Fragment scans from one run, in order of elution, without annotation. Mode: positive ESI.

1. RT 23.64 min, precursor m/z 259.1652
> 15 %: m/z 100.112,209.165,227.175,241.155,242.139
≤ 15 %: m/z 98.096,114.091,117.139,120.024,210.149,214.144,224.127,240.877,242.175

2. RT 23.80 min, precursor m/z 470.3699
> 15 %: m/z 209.165,244.202,336.228,337.212,343.307,435.333,452.360,453.344
≤ 15 %: m/z 210.149,226.191,227.176,354.239,417.322

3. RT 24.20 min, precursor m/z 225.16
> 15 %: m/z 98.096,143.118,196.133,207.149,208.133
≤ 15 %: m/z 105.034,120.024,147.044,169.025,178.123,197.096,197.164,198.149,207.121

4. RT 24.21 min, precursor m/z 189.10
> 15 %: m/z 120.023,145.042
≤ 15 %: m/z 58.933,68.082,102.903,111.131,117.002,117.007,120.967,127.963,142.986,143.995,149.002,165.045

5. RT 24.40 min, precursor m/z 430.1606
> 15 %: m/z 318.922,320.919,385.103
≤ 15 %: m/z 120.024,208.953,226.918,267.989,331.796,342.017,347.848,360.028,368.077,384.767,385.207

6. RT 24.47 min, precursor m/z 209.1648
> 15 %: m/z 100.112,127.087,139.087
≤ 15 %: m/z 82.065,83.085,84.081,96.081,98.096,110.060,122.060,192.138,209.165

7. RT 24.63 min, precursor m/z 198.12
> 15 %: m/z 169.930,170.914,180.150,181.918,193.930,195.946
≤ 15 %: m/z 111.092,120.024,153.102,153.911,154.134,171.921,180.934,185.901

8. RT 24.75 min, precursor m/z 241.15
> 15 %: m/z 222.993,223.144,224.128
≤ 15 %: m/z 96.081,100.112,113.107,114.091,120.024,143.118,194.958,205.134,222.959,223.180,223.977

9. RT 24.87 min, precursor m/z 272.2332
> 15 %: m/z 241.155,255.170,256.174
≤ 15 %: m/z 94.898,114.091,119.982,120.024,192.099,211.064,255.134,256.020,256.154

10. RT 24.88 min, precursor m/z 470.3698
> 15 %: m/z 209.165,244.202,337.212,343.307,435.333,452.359,453.344
≤ 15 %: m/z 210.149,226.191,227.176,336.228,354.239,417.323

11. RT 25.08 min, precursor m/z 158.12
> 15 %: m/z 114.091,140.107
≤ 15 %: m/z 60.963,61.001,78.004,78.948,96.961,104.106,106.992,113.060,116.976,120.024,140.953,153.965

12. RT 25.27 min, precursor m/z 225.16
> 15 %: m/z 98.096,105.033,143.118,147.044,196.133,207.149,208.133
≤ 15 %: m/z 70.975,120.024,179.911,189.076,197.165,198.148,201.893

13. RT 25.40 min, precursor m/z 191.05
> 15 %: m/z 116.987,119.003,120.024,129.959,144.982,145.990,146.998,175.049
≤ 15 %: m/z 98.977,126.093,162.957,162.992,169.819,175.964

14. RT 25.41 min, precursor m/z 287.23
> 15 %: m/z 128.143,177.068
≤ 15 %: m/z 114.092,145.170,210.149,224.966,237.196,242.139,255.207,269.150,269.922

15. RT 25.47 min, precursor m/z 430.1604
> 15 %: m/z 318.922,320.919,385.103
≤ 15 %: m/z 120.024,188.052,208.953,210.950,211.006,321.311,326.974,331.798,368.076,385.207,405.101

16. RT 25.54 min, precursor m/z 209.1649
> 15 %: m/z 100.112,127.087,139.087
≤ 15 %: m/z 82.065,83.085,84.081,96.081,98.096,110.060,122.060,192.138,209.165

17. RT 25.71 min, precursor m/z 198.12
> 15 %: m/z 169.930,170.914,180.150,193.930,195.946
≤ 15 %: m/z 111.092,120.024,153.102,153.911,154.134,171.922,180.935,181.917,185.901

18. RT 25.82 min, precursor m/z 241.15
> 15 %: m/z 222.993,223.144,223.180,224.128
≤ 15 %: m/z 114.091,120.023,128.071,143.118,194.958,197.165,199.144,205.133,222.959,223.977

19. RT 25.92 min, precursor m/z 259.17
> 15 %: m/z 100.112,209.165,227.176,241.155,242.139
≤ 15 %: m/z 114.091,117.139,120.024,210.149,223.144,242.175

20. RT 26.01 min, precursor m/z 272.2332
> 15 %: m/z 120.024,241.154,255.134,255.170,256.174
≤ 15 %: m/z 114.128,135.093,162.198,166.919,177.879,228.123,230.823,256.117,256.154

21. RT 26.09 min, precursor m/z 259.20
> 15 %: m/z 100.112,209.165,227.175,241.155,242.139
≤ 15 %: m/z 114.091,117.139,120.024,210.149,214.144,223.144,224.128,225.160,242.175

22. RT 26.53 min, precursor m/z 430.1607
> 15 %: m/z 320.919,368.076,385.103
≤ 15 %: m/z 120.024,196.176,208.953,221.980,278.021,318.922,319.926,371.863,384.767,385.206,408.007

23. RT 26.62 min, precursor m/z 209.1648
> 15 %: m/z 100.112,127.087,139.087
≤ 15 %: m/z 82.065,83.086,84.081,96.081,98.096,110.060,122.060,192.138,209.165

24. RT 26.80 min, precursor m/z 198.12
> 15 %: m/z 169.930,180.150,193.930,195.946
≤ 15 %: m/z 111.092,120.023,153.102,154.134,170.914,171.922,177.936,180.935,181.917,187.941

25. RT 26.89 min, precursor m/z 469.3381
> 15 %: m/z 451.328,452.332,453.343
≤ 15 %: m/z 209.165,210.149,226.144,243.171,244.202,336.228,337.212,343.307,353.207,434.321,435.333

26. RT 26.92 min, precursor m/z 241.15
> 15 %: m/z 223.144,223.180,224.128
≤ 15 %: m/z 113.107,114.091,120.024,128.071,143.118,199.144,205.134,213.160,222.959,222.993,223.977

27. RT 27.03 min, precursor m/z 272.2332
> 15 %: m/z 255.170,256.174
≤ 15 %: m/z 114.128,120.023,201.975,208.898,209.162,228.123,229.095,241.155,255.133,256.021,256.118,256.155

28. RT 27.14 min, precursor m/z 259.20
> 15 %: m/z 100.112,209.165,227.176,241.155,242.139
≤ 15 %: m/z 114.091,117.139,120.024,128.071,210.149,214.144,223.144,224.128,242.175

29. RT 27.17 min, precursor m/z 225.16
> 15 %: m/z 98.096,196.133,207.149,208.133
≤ 15 %: m/z 105.033,117.139,120.024,143.118,147.044,147.107,179.911,184.986,197.164,198.148

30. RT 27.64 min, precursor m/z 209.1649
> 15 %: m/z 100.112,127.087,139.087
≤ 15 %: m/z 82.065,83.085,84.081,96.081,98.096,110.060,122.060,166.159,192.138,209.165

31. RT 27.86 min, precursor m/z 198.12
> 15 %: m/z 111.092,154.134,169.930,180.150,193.930,195.945
≤ 15 %: m/z 60.024,71.910,81.059,120.024,153.911,170.914,180.935,181.917

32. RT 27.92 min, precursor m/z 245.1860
> 15 %: m/z 100.112,209.165,227.175
≤ 15 %: m/z 100.076,117.139,120.023,147.043,199.962,210.149,210.168,228.123,228.159,228.179

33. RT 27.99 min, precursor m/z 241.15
> 15 %: m/z 114.091,222.993,223.144,223.181,224.128
≤ 15 %: m/z 96.081,100.112,113.107,120.024,127.123,143.118,205.134,222.960,223.977

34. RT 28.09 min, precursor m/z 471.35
> 15 %: m/z 209.165,337.212,343.307,435.333,453.344,454.347
≤ 15 %: m/z 210.149,227.175,244.202,245.186,336.228,354.239,355.223,453.313

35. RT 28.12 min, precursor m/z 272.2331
> 15 %: m/z 241.155,255.134,255.170,256.174
≤ 15 %: m/z 100.075,114.128,120.024,192.992,201.974,227.172,228.123,229.096,256.117,256.155

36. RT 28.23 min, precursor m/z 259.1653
> 15 %: m/z 100.112,209.165,227.176,241.155,242.139
≤ 15 %: m/z 114.091,117.139,120.024,210.149,214.144,224.128,242.175

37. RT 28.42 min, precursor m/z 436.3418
> 15 %: m/z 209.165,210.149,226.192,227.195,336.228,337.232,391.284,417.323,418.326
≤ 15 %: m/z 120.024,210.168,211.152,322.918,324.914

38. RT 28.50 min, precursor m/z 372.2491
> 15 %: m/z 337.212,354.239,355.223
≤ 15 %: m/z 227.176,244.202,245.186,327.201,336.228,338.216

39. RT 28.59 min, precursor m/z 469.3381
> 15 %: m/z 452.332,453.344
≤ 15 %: m/z 209.165,210.149,244.202,336.228,337.212,343.307,354.239,434.321,435.333,451.328

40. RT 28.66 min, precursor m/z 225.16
> 15 %: m/z 98.096,120.024,143.118,196.133,207.149,208.133
≤ 15 %: m/z 100.112,105.033,147.044,178.123,197.096,197.164,198.149,214.114

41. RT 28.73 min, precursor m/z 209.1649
> 15 %: m/z 100.112,127.087,139.087
≤ 15 %: m/z 82.065,83.085,84.081,96.081,98.096,110.060,122.060,192.138,209.165

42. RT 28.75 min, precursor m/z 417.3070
> 15 %: m/z 318.896,336.907,372.231
≤ 15 %: m/z 120.024,144.125,209.165,231.175,256.304,335.244,354.095,371.228,376.955,398.863,409.909

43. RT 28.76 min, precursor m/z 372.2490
> 15 %: m/z 338.216,355.242,356.226
≤ 15 %: m/z 112.922,120.024,122.000,128.048,218.966,227.175,228.180,267.852,308.234,337.232,351.812

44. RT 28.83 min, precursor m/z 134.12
> 15 %: m/z 72.081,116.107,120.024
≤ 15 %: m/z 55.012,57.952,70.972,76.055,110.071,125.963

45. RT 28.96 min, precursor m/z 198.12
> 15 %: m/z 111.092,120.024,153.912,154.134,169.930,170.914,171.922,180.150,181.918,185.901,195.946
≤ 15 %: m/z 116.107,180.935,193.930

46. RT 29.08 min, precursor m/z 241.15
> 15 %: m/z 114.091,222.993,223.144,223.181,224.128
≤ 15 %: m/z 100.112,113.107,120.024,143.118,199.144,205.134,213.160,222.960,223.977

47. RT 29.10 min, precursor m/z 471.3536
> 15 %: m/z 338.216,436.336,453.344,454.347
≤ 15 %: m/z 209.165,210.149,210.168,211.152,245.186,337.213,337.230,343.307,344.310,435.333

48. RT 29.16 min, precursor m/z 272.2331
> 15 %: m/z 120.024,241.155,255.170,256.154,256.174
≤ 15 %: m/z 114.127,192.992,209.164,227.175,229.096,255.134,255.912,256.020,256.118

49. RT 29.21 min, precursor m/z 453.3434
> 15 %: m/z 209.165,435.333,436.336
≤ 15 %: m/z 210.149,210.168,226.191,227.195,336.228,337.232,417.322,418.326

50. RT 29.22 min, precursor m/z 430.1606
> 15 %: m/z 208.953,318.922,320.919,386.106
≤ 15 %: m/z 120.024,154.075,170.882,210.950,238.088,361.026,361.177,369.082,385.104,413.077

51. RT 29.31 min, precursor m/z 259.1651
> 15 %: m/z 100.112,209.165,227.175,241.155,242.139
≤ 15 %: m/z 114.091,117.139,120.024,128.070,210.149,214.144,223.143,242.175

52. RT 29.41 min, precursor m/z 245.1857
> 15 %: m/z 100.112,209.165,227.175
≤ 15 %: m/z 100.076,117.139,120.024,147.043,199.962,210.149,210.168,227.142,228.123,228.159,228.179

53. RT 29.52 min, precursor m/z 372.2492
> 15 %: m/z 337.212,354.239,355.223
≤ 15 %: m/z 227.175,244.202,245.186,327.201,336.228,338.216

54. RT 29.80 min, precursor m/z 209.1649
> 15 %: m/z 100.112,127.087,139.087
≤ 15 %: m/z 82.065,83.085,84.081,96.081,98.096,110.060,192.138,209.165

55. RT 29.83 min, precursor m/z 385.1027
> 15 %: m/z 341.217,368.077,369.080
≤ 15 %: m/z 241.155,242.139,259.217,335.197,335.229,341.181,367.270,368.218,368.255,369.201,369.258

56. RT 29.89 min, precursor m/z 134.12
> 15 %: m/z 72.081,106.008,116.107,120.024
≤ 15 %: m/z 68.969,71.990,82.018,111.858,113.933,116.993

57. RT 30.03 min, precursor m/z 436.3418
> 15 %: m/z 209.165,210.149,210.168,226.191,227.195,336.228,337.232,391.284,417.322,418.326
≤ 15 %: m/z 120.024,211.152,260.277,316.809

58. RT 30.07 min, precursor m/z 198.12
> 15 %: m/z 111.092,120.024,154.134,169.930,170.914,180.150,193.930,195.945
≤ 15 %: m/z 116.107,142.055,171.922,177.935,181.918,185.901

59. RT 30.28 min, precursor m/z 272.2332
> 15 %: m/z 255.170,256.154,256.174
≤ 15 %: m/z 114.128,120.024,136.006,153.079,227.173,228.123,229.095,241.155,255.134,256.020,256.118

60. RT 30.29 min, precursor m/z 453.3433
> 15 %: m/z 209.165,336.228,435.333,436.337
≤ 15 %: m/z 210.149,210.168,226.191,227.195,228.159,326.280,337.232,343.307,417.323,418.326

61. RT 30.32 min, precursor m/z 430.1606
> 15 %: m/z 208.953,318.922,320.919,386.105,413.077
≤ 15 %: m/z 120.024,210.949,214.860,343.016,351.801,369.080,385.104,395.067,414.082

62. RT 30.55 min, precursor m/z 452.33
> 15 %: m/z 354.239,355.242,433.317,434.321
≤ 15 %: m/z 207.149,208.153,209.165,210.149,323.280,324.265,336.228,337.212,338.216,435.333

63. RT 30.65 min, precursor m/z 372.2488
> 15 %: m/z 337.212,354.239,355.223
≤ 15 %: m/z 227.176,244.202,245.186,255.170,327.202,336.228,338.216

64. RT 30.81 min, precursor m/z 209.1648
> 15 %: m/z 100.112,127.087,139.087
≤ 15 %: m/z 82.065,83.086,84.081,96.081,98.096,110.060,122.060,192.138,209.165

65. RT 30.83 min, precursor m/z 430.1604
> 15 %: m/z 368.077,385.103,385.243
≤ 15 %: m/z 120.024,385.206

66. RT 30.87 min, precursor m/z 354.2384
> 15 %: m/z 210.149,336.228,337.212
≤ 15 %: m/z 209.165,227.176,228.159

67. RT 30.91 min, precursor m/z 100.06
> 15 %: m/z 72.068,83.085
≤ 15 %: m/z 52.924,52.997,66.995,72.927,91.023

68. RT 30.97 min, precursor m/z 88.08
> 15 %: m/z 70.065,71.049
≤ 15 %: m/z 51.918,51.924,79.988

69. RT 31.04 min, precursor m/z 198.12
> 15 %: m/z 111.092,154.134,169.930,180.150,193.930,195.946
≤ 15 %: m/z 116.107,120.024,153.912,170.153,170.914,177.935,180.936,181.917

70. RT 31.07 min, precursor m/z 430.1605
> 15 %: m/z 320.919,385.243,386.087,386.247,413.077
≤ 15 %: m/z 147.102,208.954,210.951,297.191,318.922

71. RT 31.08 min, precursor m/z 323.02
> 15 %: m/z 304.024,305.028
≤ 15 %: m/z 251.034,295.024,323.019

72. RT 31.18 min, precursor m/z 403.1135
> 15 %: m/z 120.024,359.059
≤ 15 %: m/z 115.146,120.056,148.010,180.952,188.822,236.102,334.961,358.056,365.080,370.828,375.247,395.383

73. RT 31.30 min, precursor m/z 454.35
> 15 %: m/z 209.165,336.228,435.333,436.336
≤ 15 %: m/z 210.149,210.168,226.191,227.195,326.280,335.244,337.232,343.307,417.322,418.326

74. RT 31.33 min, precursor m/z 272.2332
> 15 %: m/z 255.170,256.174
≤ 15 %: m/z 100.076,120.024,228.123,229.096,241.155,255.133,256.118,256.154

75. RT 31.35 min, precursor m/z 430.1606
> 15 %: m/z 320.919,385.243,386.087,386.247
≤ 15 %: m/z 133.086,147.102,208.953,297.191,318.922,341.217,412.280,413.077

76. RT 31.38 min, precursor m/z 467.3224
> 15 %: m/z 336.228,337.212,354.239,449.312,450.296
≤ 15 %: m/z 209.165,210.149,224.128,227.175,244.202,323.233,340.260,355.223,370.234

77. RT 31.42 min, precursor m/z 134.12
> 15 %: m/z 72.081,116.107,120.024
≤ 15 %: m/z 55.029,79.981,87.944,106.008,123.104,123.883

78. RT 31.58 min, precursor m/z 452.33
> 15 %: m/z 354.239,355.242,433.318,434.321
≤ 15 %: m/z 207.149,209.165,210.149,323.280,324.265,325.268,336.228,337.212,338.216,435.333

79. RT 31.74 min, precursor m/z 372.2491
> 15 %: m/z 337.212,354.239,355.223
≤ 15 %: m/z 227.176,244.202,245.186,327.201,336.228,338.216

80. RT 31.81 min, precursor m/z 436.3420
> 15 %: m/z 209.165,210.149,226.192,227.195,336.228,337.232,417.322,418.326
≤ 15 %: m/z 210.168,211.152,228.160,229.163,309.255,335.244

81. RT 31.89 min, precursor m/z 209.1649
> 15 %: m/z 100.112,127.087,139.087
≤ 15 %: m/z 82.065,83.086,84.081,96.081,98.096,110.060,122.060,192.138,209.165

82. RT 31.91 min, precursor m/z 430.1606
> 15 %: m/z 368.077,385.103,385.243
≤ 15 %: m/z 120.024,147.102,177.113,318.922,319.925,341.217,342.018,385.206,412.280

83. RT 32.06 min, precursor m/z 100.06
> 15 %: m/z 72.068,83.085
≤ 15 %: m/z 52.910,61.904,62.965,68.923,87.935

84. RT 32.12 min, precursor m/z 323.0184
> 15 %: m/z 251.034,295.024,304.024,305.027,323.019
≤ 15 %: m/z 223.039

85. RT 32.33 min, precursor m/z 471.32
> 15 %: m/z 209.165,210.149,337.212,343.307,435.333,453.344
≤ 15 %: m/z 226.191,227.176,245.186,336.228,354.239,355.223,453.308,454.291

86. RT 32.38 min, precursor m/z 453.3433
> 15 %: m/z 209.165,336.228,435.333,436.337
≤ 15 %: m/z 210.149,210.168,226.191,326.280,335.244,337.232,343.307,417.322

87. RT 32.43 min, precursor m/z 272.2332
> 15 %: m/z 120.024,255.170,256.154,256.174
≤ 15 %: m/z 68.996,117.118,144.946,192.991,220.100,236.984,241.155,243.197,255.133,256.117

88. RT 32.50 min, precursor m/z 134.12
> 15 %: m/z 72.081,116.107,120.024
≤ 15 %: m/z 59.930,62.998,66.092,68.897,78.042,79.109,85.878,91.962,95.043,106.008,129.070

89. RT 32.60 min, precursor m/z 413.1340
> 15 %: m/z 170.154,209.165,210.149,227.175,228.159,297.217,343.307,369.080,395.338,396.127,396.341
≤ 15 %: m/z 187.181,368.077,395.067

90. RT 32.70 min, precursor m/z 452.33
> 15 %: m/z 354.239,355.242,433.317,434.321
≤ 15 %: m/z 207.149,209.165,210.149,226.191,323.281,324.265,336.228,337.212,338.216,435.333

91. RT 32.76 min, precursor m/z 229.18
> 15 %: m/z 209.165,211.172
≤ 15 %: m/z 100.112,101.115,108.044,120.024,151.040

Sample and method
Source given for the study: environmental samples
MS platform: LTQ Orbitrap Velos Pro
Health: hydraulic fracturing impacted
Material: stream water
Treatment: DBNPA biocide
Setting: Laurel stream
Microcosm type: biotic
Time: day 7
Study: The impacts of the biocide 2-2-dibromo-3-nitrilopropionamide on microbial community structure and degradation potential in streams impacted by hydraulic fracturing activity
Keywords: DBNPA, small molecule, bromine, stream water, fracking, metabolite
